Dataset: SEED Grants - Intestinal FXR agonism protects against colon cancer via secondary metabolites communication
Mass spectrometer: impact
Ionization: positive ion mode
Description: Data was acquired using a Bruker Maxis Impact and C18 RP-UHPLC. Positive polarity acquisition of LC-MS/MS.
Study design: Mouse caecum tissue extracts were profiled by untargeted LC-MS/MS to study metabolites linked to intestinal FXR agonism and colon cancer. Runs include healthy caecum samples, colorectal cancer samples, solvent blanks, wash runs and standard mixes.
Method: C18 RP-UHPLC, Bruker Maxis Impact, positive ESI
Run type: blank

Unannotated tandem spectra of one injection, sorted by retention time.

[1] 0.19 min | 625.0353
MZ = [393.970, 475.993, 477.987, 540.006, 541.008, 558.019, 622.029, 623.033]
rel = [3, 4, 6, 14, 3, 5, 100, 31]

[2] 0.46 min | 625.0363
MZ = [393.971, 455.987, 475.993, 477.988, 540.005, 541.012, 558.018, 622.029, 623.032]
rel = [4, 4, 3, 6, 14, 3, 5, 100, 32]

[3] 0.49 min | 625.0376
MZ = [393.969, 413.978, 475.994, 477.990, 540.005, 541.009, 558.015, 622.029, 623.033]
rel = [4, 3, 4, 5, 15, 4, 5, 100, 33]

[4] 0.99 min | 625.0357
MZ = [393.971, 455.988, 475.994, 477.991, 540.008, 541.011, 558.016, 622.029, 623.032]
rel = [3, 3, 4, 5, 14, 3, 4, 100, 33]

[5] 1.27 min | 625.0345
MZ = [455.988, 475.993, 477.991, 540.007, 541.011, 558.015, 622.029, 623.032]
rel = [3, 4, 5, 15, 4, 5, 100, 34]

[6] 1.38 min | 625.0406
MZ = [393.970, 455.986, 475.994, 477.990, 540.006, 541.008, 558.015, 622.029, 623.033]
rel = [4, 3, 3, 6, 14, 3, 5, 100, 36]

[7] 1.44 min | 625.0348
MZ = [393.971, 475.995, 477.990, 540.007, 541.008, 558.017, 622.029, 623.031]
rel = [4, 4, 7, 13, 4, 6, 100, 34]

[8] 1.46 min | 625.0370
MZ = [393.970, 455.988, 475.993, 477.989, 540.006, 541.007, 558.018, 622.029, 623.032]
rel = [3, 3, 5, 5, 14, 4, 5, 100, 33]

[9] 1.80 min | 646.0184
MZ = [136.061, 215.061, 298.996, 332.177, 337.115, 338.962, 352.797, 357.011, 419.002, 530.165, 530.831, 574.946, 644.013, 646.012]
rel = [7, 5, 13, 6, 6, 7, 5, 5, 5, 5, 6, 6, 100, 10]

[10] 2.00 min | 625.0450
MZ = [393.970, 455.986, 475.995, 477.988, 540.007, 541.010, 558.015, 622.029, 623.031]
rel = [3, 4, 3, 7, 13, 4, 4, 100, 35]

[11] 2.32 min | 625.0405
MZ = [393.969, 475.992, 477.988, 540.006, 541.008, 558.019, 622.029, 623.032]
rel = [4, 3, 7, 14, 4, 5, 100, 35]

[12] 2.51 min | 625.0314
MZ = [393.971, 415.974, 475.993, 477.990, 540.005, 541.010, 558.015, 622.029, 623.032]
rel = [5, 3, 4, 6, 15, 3, 5, 100, 31]

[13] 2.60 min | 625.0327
MZ = [393.969, 455.988, 475.992, 477.990, 540.006, 541.009, 558.018, 622.029, 623.033]
rel = [4, 3, 4, 6, 14, 4, 5, 100, 32]

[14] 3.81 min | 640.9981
MZ = [143.006, 290.921, 309.948, 333.062, 333.190, 334.061, 349.056, 365.163, 366.812, 454.956, 490.054, 510.935, 602.023, 603.009]
rel = [4, 5, 5, 100, 6, 18, 5, 5, 4, 5, 4, 5, 8, 8]

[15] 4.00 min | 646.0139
MZ = [161.020, 202.980, 237.002, 345.897, 347.998, 348.409, 359.015, 398.859, 400.913, 415.898, 423.013, 496.047, 605.129, 644.011]
rel = [11, 7, 6, 6, 7, 7, 6, 7, 7, 7, 7, 6, 7, 100]

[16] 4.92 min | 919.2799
MZ = [102.091, 120.084, 136.077, 201.123, 204.085, 210.120, 216.140, 246.088, 249.160, 261.103, 261.169, 357.213, 732.140, 852.074]
rel = [42, 100, 52, 81, 54, 42, 41, 46, 46, 40, 61, 43, 40, 43]

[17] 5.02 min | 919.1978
MZ = [119.083, 120.078, 129.101, 131.119, 136.077, 157.131, 173.089, 200.059, 211.101, 276.132, 295.159, 313.185, 393.920, 763.880]
rel = [57, 71, 100, 62, 52, 59, 52, 79, 59, 53, 59, 61, 57, 56]

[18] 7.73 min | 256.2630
MZ = [115.962, 133.974, 137.969, 148.968, 192.872, 210.881, 215.890, 228.896, 229.909, 230.878, 233.901, 246.903, 247.909, 256.261]
rel = [10, 21, 9, 10, 25, 11, 10, 20, 12, 11, 11, 27, 9, 100]

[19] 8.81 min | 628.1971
MZ = [223.064, 225.042, 281.048, 285.010, 286.008, 299.060, 300.060, 303.021, 355.070, 356.069, 357.068, 359.029, 371.104, 373.080]
rel = [55, 41, 12, 44, 12, 70, 16, 22, 100, 34, 21, 36, 26, 21]

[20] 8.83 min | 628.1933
MZ = [223.062, 225.043, 267.000, 268.977, 281.051, 285.009, 299.059, 300.062, 301.064, 303.021, 355.068, 356.070, 357.071, 359.027]
rel = [55, 30, 14, 10, 11, 44, 82, 30, 10, 18, 100, 25, 16, 31]

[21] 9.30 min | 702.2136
MZ = [167.053, 223.064, 225.041, 267.002, 281.051, 285.009, 299.061, 303.024, 355.072, 356.070, 357.070, 359.027, 360.028, 429.087]
rel = [24, 60, 22, 22, 21, 35, 94, 28, 100, 23, 25, 65, 17, 23]

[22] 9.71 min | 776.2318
MZ = [167.055, 223.062, 225.041, 281.049, 285.010, 299.060, 355.069, 356.068, 357.067, 359.033, 360.029, 371.106, 373.080, 445.118]
rel = [16, 29, 29, 16, 37, 51, 100, 28, 14, 28, 18, 44, 16, 18]

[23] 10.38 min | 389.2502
MZ = [184.890, 215.086, 217.080, 219.051, 220.063, 226.044, 252.142, 252.880, 285.147, 374.972, 387.191, 387.238, 387.268, 389.249]
rel = [5, 4, 6, 5, 5, 8, 4, 6, 4, 4, 5, 19, 11, 100]

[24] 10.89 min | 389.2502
MZ = [80.946, 132.984, 181.131, 196.873, 197.069, 213.015, 247.097, 287.149, 292.923, 305.009, 369.998, 387.240, 387.268, 389.249]
rel = [8, 6, 8, 6, 7, 5, 8, 7, 6, 5, 8, 15, 14, 100]

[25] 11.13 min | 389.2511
MZ = [134.996, 138.051, 153.940, 162.999, 185.040, 197.077, 206.893, 209.128, 238.137, 281.152, 283.181, 387.243, 389.250]
rel = [6, 5, 6, 8, 6, 7, 6, 6, 6, 9, 5, 24, 100]

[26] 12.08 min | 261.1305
MZ = [110.098, 137.106, 161.096, 162.060, 177.091, 189.086, 196.083, 204.085, 206.158, 220.169, 222.890, 226.107, 259.163, 261.131]
rel = [6, 5, 8, 5, 6, 5, 6, 5, 6, 6, 7, 5, 5, 100]

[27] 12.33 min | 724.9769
MZ = [582.013, 602.021, 663.929, 681.955, 683.952, 684.968, 685.958, 701.960, 702.967, 703.960, 704.961, 711.951, 724.979]
rel = [9, 5, 3, 14, 26, 3, 8, 100, 11, 34, 4, 18, 7]

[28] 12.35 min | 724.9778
MZ = [230.891, 582.015, 602.013, 637.949, 663.936, 681.958, 683.949, 685.949, 701.962, 702.962, 703.961, 711.952, 713.949, 724.978]
rel = [4, 13, 5, 3, 4, 9, 19, 8, 100, 19, 40, 14, 5, 5]

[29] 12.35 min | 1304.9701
MZ = [622.034, 683.955, 684.955, 685.955, 701.963, 702.964, 703.958, 704.961, 711.956, 713.955, 1304.965]
rel = [4, 16, 5, 5, 100, 15, 39, 7, 11, 7, 24]
